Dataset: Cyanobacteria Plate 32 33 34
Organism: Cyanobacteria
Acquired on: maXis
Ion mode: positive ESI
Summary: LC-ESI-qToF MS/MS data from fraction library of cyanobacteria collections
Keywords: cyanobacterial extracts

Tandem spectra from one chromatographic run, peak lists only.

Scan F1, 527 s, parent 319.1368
# mz|INTENSITY
223.1037|9
228.0826|16
229.0967|10
236.0942|22
237.0999|9
243.1033|13
246.1257|9
250.1093|42
251.1176|100
258.1267|17
260.1201|9
267.1309|21
273.1308|27
274.1385|22
275.1467|9
280.1190|11
289.1297|14
303.1214|9

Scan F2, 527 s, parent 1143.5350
# mz|INTENSITY
203.1541|7
523.2731|6
533.2565|11
535.2643|9
549.2529|12
551.2639|41
551.3721|4
552.2672|16
553.2635|6
553.3032|10
583.4028|19
584.4030|13
585.4092|5
593.2732|100
594.2797|46
595.2823|14
609.2665|7
1140.6213|7

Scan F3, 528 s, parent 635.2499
# mz|INTENSITY
465.2286|37
479.2437|5
480.2528|19
491.2426|12
503.2446|16
505.2590|6
521.2539|9
537.2511|5
546.2290|6
548.2398|5
550.2565|28
551.2573|15
563.2305|7
565.2452|100
580.2715|6
607.2540|5
633.2352|8
635.2491|17

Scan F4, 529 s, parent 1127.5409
# mz|INTENSITY
533.2545|22
534.2582|9
535.2714|100
536.2745|38
537.2764|9
593.2763|57
594.2802|21
595.2825|4

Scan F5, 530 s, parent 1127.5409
# mz|INTENSITY
533.2546|10
534.2593|7
535.2715|100
536.2751|39
537.2759|9
593.2767|54
594.2810|18
595.2809|4

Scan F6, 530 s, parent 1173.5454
# mz|INTENSITY
479.2288|3
533.2534|7
534.2617|5
535.2711|100
536.2745|42
537.2780|11
565.2469|3
580.2689|6
581.2759|3
609.2681|3
615.2582|4
635.2501|6
637.2657|22
638.2700|20
639.2824|69
640.2867|37
641.2848|7
1171.6173|3

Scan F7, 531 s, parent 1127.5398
# mz|INTENSITY
523.2668|3
533.2557|12
535.2704|100
536.2729|35
537.2761|7
593.2766|45
594.2800|25
595.2825|4
609.2698|4

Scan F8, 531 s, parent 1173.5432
# mz|INTENSITY
461.2706|7
533.2524|12
534.2509|16
535.2682|100
536.2729|56
537.2822|10
550.2640|10
580.2444|6
581.2664|7
609.2684|7
635.2553|17
636.2471|7
637.2643|53
638.2684|26
639.2831|88
640.2820|22
641.2881|9
1171.5914|7

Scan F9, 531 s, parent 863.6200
# mz|INTENSITY
144.0997|4
156.1370|12
200.1648|100
201.1665|20
203.1548|6
204.1577|5
233.1897|5
301.2063|4
505.4070|8
845.4803|7
846.5956|8
847.6042|8
858.5502|5
859.5634|6
860.5588|9
861.5464|4
863.6163|22

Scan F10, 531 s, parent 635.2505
# mz|INTENSITY
452.2137|8
465.2294|32
479.2447|8
480.2550|28
491.2432|18
503.2425|14
521.2543|11
531.2294|10
535.2393|10
548.2398|11
549.2540|10
550.2579|40
551.2650|11
565.2446|100
566.2404|9
580.2682|11
633.2366|10
635.2494|17

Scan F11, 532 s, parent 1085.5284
# mz|INTENSITY
166.0636|6
491.4019|6
523.2651|6
533.2557|13
534.2546|5
535.2719|100
536.2726|56
537.2731|14
538.2803|6
549.2534|5
551.2697|21
552.2667|17
593.2690|7
609.2736|17
610.2809|8
739.2233|6
740.2021|7
1070.5261|6

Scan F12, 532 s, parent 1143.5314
# mz|INTENSITY
533.2587|13
534.2571|4
535.2692|100
536.2740|41
537.2777|8
551.2675|3
552.2692|4
553.2585|2
593.2740|4
609.2709|46
609.3336|5
610.2720|15
610.3712|2
611.2745|5
612.2866|2
631.2385|4
659.2852|2
660.2821|3

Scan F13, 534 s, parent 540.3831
# mz|INTENSITY
188.0690|7
433.1877|5
435.2113|4
435.2522|6
436.2504|8
437.2600|10
440.4124|4
448.2190|5
449.2245|8
450.2168|4
509.2843|11
510.2842|4
535.2655|5
536.2682|8
537.2760|100
537.4120|5
538.2784|28
540.3878|21

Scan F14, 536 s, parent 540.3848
# mz|INTENSITY
188.0656|5
392.3140|6
434.2052|5
435.2073|5
435.2495|6
436.2188|5
436.2503|13
437.2619|10
447.2397|6
449.2253|18
450.2191|8
464.2473|11
508.2399|5
509.2847|12
536.2747|10
537.2780|100
538.2817|51
540.3869|26

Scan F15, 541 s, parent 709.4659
# mz|INTENSITY
313.2767|1
346.3081|1
513.2189|1
531.2397|1
591.2603|1
648.2819|1
667.4156|2
668.4216|1
694.3451|1
706.5067|1
707.5317|1
707.9374|1
709.4659|100

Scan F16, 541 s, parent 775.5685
# mz|INTENSITY
105.0673|2
144.0987|3
156.1400|8
193.1058|2
200.1655|100
201.1675|18
202.1738|7
217.1708|2
233.1909|5
311.2575|2
495.2893|3
505.3901|2
551.2534|3
596.5134|3
758.5413|12
759.5446|5
773.5057|3
775.5660|30

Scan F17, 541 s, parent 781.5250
# mz|INTENSITY
168.0482|7
200.1708|10
315.1710|7
497.3070|8
527.2975|8
724.3325|14
777.4720|7
781.5239|100

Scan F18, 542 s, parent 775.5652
# mz|INTENSITY
156.1388|6
169.0507|6
200.1646|100
201.1699|14
229.1582|3
233.1904|7
251.1938|4
260.1743|5
333.1366|7
531.2318|4
758.5315|10
759.5578|7
775.5681|18

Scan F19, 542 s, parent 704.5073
# mz|INTENSITY
121.1026|21
131.0841|24
247.1302|12
701.4860|11
704.5089|100

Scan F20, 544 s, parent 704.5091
# mz|INTENSITY
131.0807|47
158.0772|70
166.0686|49
176.0921|27
199.1476|55
280.1373|41
299.0569|29
542.4362|75
591.2630|32
687.4556|36
704.5097|100

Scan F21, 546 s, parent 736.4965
# mz|INTENSITY
133.1021|4
170.1750|3
200.1629|12
201.1691|5
202.1712|4
251.2154|3
309.2449|5
323.2182|3
559.4338|3
716.5179|4
732.5471|3
733.4290|5
733.5364|5
734.5556|4
736.4984|100

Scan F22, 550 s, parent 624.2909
# mz|INTENSITY
421.2380|33
477.2238|23
499.2111|25
503.2447|44
504.2196|30
521.2171|23
535.2299|24
535.2713|55
536.2657|24
545.2581|53
546.2665|32
550.2560|54
573.2509|64
605.2817|32
622.0334|65
622.1251|25
622.2718|25
624.2913|100

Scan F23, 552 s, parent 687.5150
# mz|INTENSITY
166.0665|7
200.1651|100
201.1675|19
202.1724|8
238.2553|7
256.2674|11
267.2867|8
514.4795|19
515.4888|8
526.4788|11
527.4974|8
670.4839|14
671.4943|7
672.4947|9
685.2992|8
685.4534|8
685.5118|7
687.5180|33

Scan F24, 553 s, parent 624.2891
# mz|INTENSITY
421.2361|7
459.2213|9
460.2230|6
476.2203|8
477.2245|6
485.2341|8
486.2072|6
503.2408|6
535.2723|8
545.2545|87
546.2579|29
547.2625|8
564.2744|6
573.2490|27
574.2501|11
605.2761|32
606.2785|17
624.2884|100

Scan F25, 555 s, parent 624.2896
# mz|INTENSITY
407.2216|5
422.2438|7
459.2166|8
476.2192|6
485.2327|9
486.2021|5
503.2418|13
504.2452|5
535.2690|10
545.2545|100
546.2570|38
547.2596|12
564.2692|9
573.2486|36
574.2521|13
605.2749|28
606.2783|14
624.2892|82

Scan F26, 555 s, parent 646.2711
# mz|INTENSITY
105.0658|20
142.9441|13
229.1346|38
441.3415|15
515.2375|16
537.2275|31
567.2231|16
586.2513|22
609.2470|13
613.2385|25
628.2590|16
643.4067|14
644.2715|18
644.4882|14
646.2664|100

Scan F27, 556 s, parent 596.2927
# mz|INTENSITY
199.1376|23
299.1012|22
408.2290|23
449.2332|71
450.2363|27
460.2224|31
476.2229|43
477.2327|26
478.2332|31
533.2566|62
549.2488|91
550.2512|33
567.2906|30
577.4734|38
593.2743|80
594.4445|59
594.4922|36
596.2932|100

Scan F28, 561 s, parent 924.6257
# mz|INTENSITY
141.0690|5
216.0253|6
216.1424|100
217.1446|15
218.1426|5
233.1916|3
360.2387|4
445.3235|9
479.2524|4
921.4967|5
921.6317|4
924.6202|14

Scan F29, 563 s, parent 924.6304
# mz|INTENSITY
216.1418|100
217.1460|14
218.1396|16
445.3223|16
447.3448|5
479.3069|8
480.3155|5
921.6483|5
924.6171|12

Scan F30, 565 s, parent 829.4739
# mz|INTENSITY
197.0785|4
251.1974|10
252.2017|5
269.2124|4
291.1931|100
292.1970|11
293.1954|5
313.2683|6
365.2287|27
366.2339|13
419.2372|11
591.2504|5
621.3553|5
763.4956|4
812.4761|5
813.4760|6
827.4608|5
829.4734|47

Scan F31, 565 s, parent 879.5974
# mz|INTENSITY
160.0782|3
166.0662|5
197.1862|3
216.1420|100
217.1443|14
218.1359|13
375.2202|3
645.2614|3
879.5984|12

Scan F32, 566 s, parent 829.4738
# mz|INTENSITY
149.0210|6
203.1496|9
249.0054|7
251.2019|9
252.1980|8
253.2083|7
269.2119|9
273.1770|8
291.1926|100
292.1974|42
365.2267|29
366.2347|15
419.2407|7
479.2404|8
579.2767|7
811.4687|9
826.4666|7
829.4763|49

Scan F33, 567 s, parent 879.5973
# mz|INTENSITY
160.0789|3
216.1415|100
217.1444|12
218.1388|2
233.1898|3
277.2144|4
597.4166|2
877.4027|3
879.5981|12

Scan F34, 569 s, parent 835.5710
# mz|INTENSITY
160.0823|3
172.1179|2
216.1421|100
217.1441|19
218.1387|6
277.2133|2
325.2376|3
833.5292|2
833.5993|3
835.5639|10

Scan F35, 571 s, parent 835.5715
# mz|INTENSITY
160.0794|2
216.1423|100
217.1450|16
218.1393|4
233.1915|2
835.5692|11

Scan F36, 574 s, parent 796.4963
# mz|INTENSITY
160.0731|9
216.1413|68
217.1446|23
218.1379|25
219.1491|8
313.2732|6
401.2232|10
581.3687|16
582.3644|11
597.4172|6
607.3825|21
793.5427|7
794.5148|5
796.5014|100

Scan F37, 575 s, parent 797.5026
# mz|INTENSITY
166.0626|5
216.1438|23
217.1477|21
218.1409|22
219.1396|9
581.3674|38
582.3728|15
607.3793|26
608.3867|20
609.3846|5
777.5261|6
793.5470|9
794.5342|7
797.5004|100

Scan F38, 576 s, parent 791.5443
# mz|INTENSITY
160.0795|2
216.1427|100
217.1446|12
218.1396|3
233.1942|2
251.2008|3
313.2773|3
789.4821|4
791.5424|10

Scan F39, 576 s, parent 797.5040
# mz|INTENSITY
203.1526|9
216.1409|23
217.1448|10
218.1396|20
313.2738|7
581.3666|35
582.3764|13
607.3848|21
608.3943|10
795.3250|7
797.5021|100

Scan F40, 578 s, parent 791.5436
# mz|INTENSITY
105.0729|2
109.0303|4
155.1041|2
160.0799|4
191.0002|2
203.1574|2
216.1424|100
217.1439|23
218.1405|4
233.1938|3
313.2711|7
541.2968|3
568.2936|2
789.4808|11
791.5450|12

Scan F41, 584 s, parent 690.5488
# mz|INTENSITY
105.0698|5
166.0671|7
209.1342|4
244.2245|10
266.2830|33
267.2863|8
284.2966|25
285.2958|5
329.2516|5
492.4775|10
510.4897|36
511.4885|12
528.4987|100
529.4987|31
530.5057|7
688.4905|10

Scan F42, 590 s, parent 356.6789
# mz|INTENSITY
103.0532|11
105.0698|100
106.0723|9
122.0947|35
214.0975|8
217.1221|13
229.1221|17
236.1123|22
237.1215|14
238.1254|10
243.1208|67
245.1184|25
258.1244|26
266.1229|54
267.1316|8
273.1309|31
296.1330|9
356.6781|14

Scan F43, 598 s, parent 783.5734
# mz|INTENSITY
281.1721|3
301.1412|4
393.2978|100
394.3011|23
395.3047|5
413.2653|49
414.2673|16

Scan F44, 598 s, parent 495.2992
# mz|INTENSITY
131.0858|6
376.2353|5
413.2643|15
414.2678|45
415.2661|12
495.2995|100

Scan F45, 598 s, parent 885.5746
# mz|INTENSITY
189.0111|2
413.2650|43
414.2675|9
495.2997|100
496.3026|39
497.3080|6
885.5726|10

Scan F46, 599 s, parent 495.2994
# mz|INTENSITY
105.0676|6
110.0990|5
131.0912|6
166.0683|6
269.2119|5
413.2620|5
414.2669|15
415.2741|9
487.8100|5
495.2991|100

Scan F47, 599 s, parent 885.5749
# mz|INTENSITY
161.0975|4
189.0156|6
194.0943|5
301.1444|5
413.2654|43
414.2722|7
474.3239|4
495.2983|100
495.4308|4
496.3024|31
497.3079|13
498.3470|5
883.4559|3
885.5881|4

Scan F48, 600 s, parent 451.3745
# mz|INTENSITY
413.2654|100
414.2705|10
451.3734|42

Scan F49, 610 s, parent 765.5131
# mz|INTENSITY
239.2379|8
291.1967|6
313.2759|5
373.2369|6
393.2971|7
415.3115|5
497.3127|24
509.2755|23
510.2730|9
564.4665|7
587.4648|6
762.5038|11
763.5161|9
765.5117|100

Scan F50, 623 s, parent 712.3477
# mz|INTENSITY
262.2541|6
285.2409|5
476.2516|4
485.2292|6
486.2293|5
515.2460|10
516.2495|4
531.2379|26
532.2399|17
533.2518|4
559.2336|27
560.2349|14
591.2607|100
592.2635|39
593.2675|6
607.2794|4
696.5394|3
712.3521|14

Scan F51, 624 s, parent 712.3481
# mz|INTENSITY
131.0844|3
262.2519|5
459.2195|3
476.2418|3
485.2295|14
513.2314|5
515.2416|9
516.2443|5
531.2362|31
532.2416|12
541.2177|4
548.2632|4
559.2326|36
560.2343|15
591.2595|100
592.2620|32
593.2683|9
712.3456|19

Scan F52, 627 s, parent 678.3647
# mz|INTENSITY
105.0684|7
459.2176|6
485.2305|11
487.2049|8
487.2426|7
515.2451|14
516.2478|8
531.2382|36
532.2437|21
541.2361|7
559.2357|29
560.2338|21
561.2335|7
591.2614|100
592.2618|57
593.2686|14
675.4981|10
676.4178|10

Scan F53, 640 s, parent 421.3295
# mz|INTENSITY
149.0236|26
419.2079|5
421.3302|100

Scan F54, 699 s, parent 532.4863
# mz|INTENSITY
105.0695|19
106.0705|4
489.8213|7
532.4897|100

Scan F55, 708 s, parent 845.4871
# mz|INTENSITY
459.2187|7
475.2145|7
515.2443|7
531.2416|53
532.2424|18
541.2207|8
559.2316|36
560.2352|23
561.2352|13
567.2878|12
591.2621|80
592.2622|21
593.2671|14
608.2554|10
609.2702|12
842.5203|10
843.5043|7
845.4886|100

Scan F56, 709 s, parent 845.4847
# mz|INTENSITY
342.2735|8
460.2172|9
485.2285|13
486.2063|8
515.2374|8
516.2444|11
531.2390|38
532.2473|20
559.2333|42
560.2402|21
561.2529|8
567.2839|8
591.2595|86
592.2684|38
593.2687|10
609.2751|10
842.5170|8
845.4843|100

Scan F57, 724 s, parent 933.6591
# mz|INTENSITY
169.0477|6
309.2794|26
310.2821|18
311.2803|4
929.6911|4
930.7086|5
933.6563|100

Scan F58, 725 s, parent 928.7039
# mz|INTENSITY
121.0592|7
173.0934|10
207.1408|6
233.1872|17
259.2078|7
277.2123|14
278.2155|6
309.2773|100
310.2805|29
928.7094|48

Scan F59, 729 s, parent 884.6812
# mz|INTENSITY
121.0639|3
133.1009|3
147.0822|3
163.1182|3
191.1077|3
233.1906|10
234.1995|5
277.2141|9
309.2784|100
310.2823|23
751.5318|6
752.5366|3
881.6481|4
882.6038|3
882.6813|5
884.6797|41
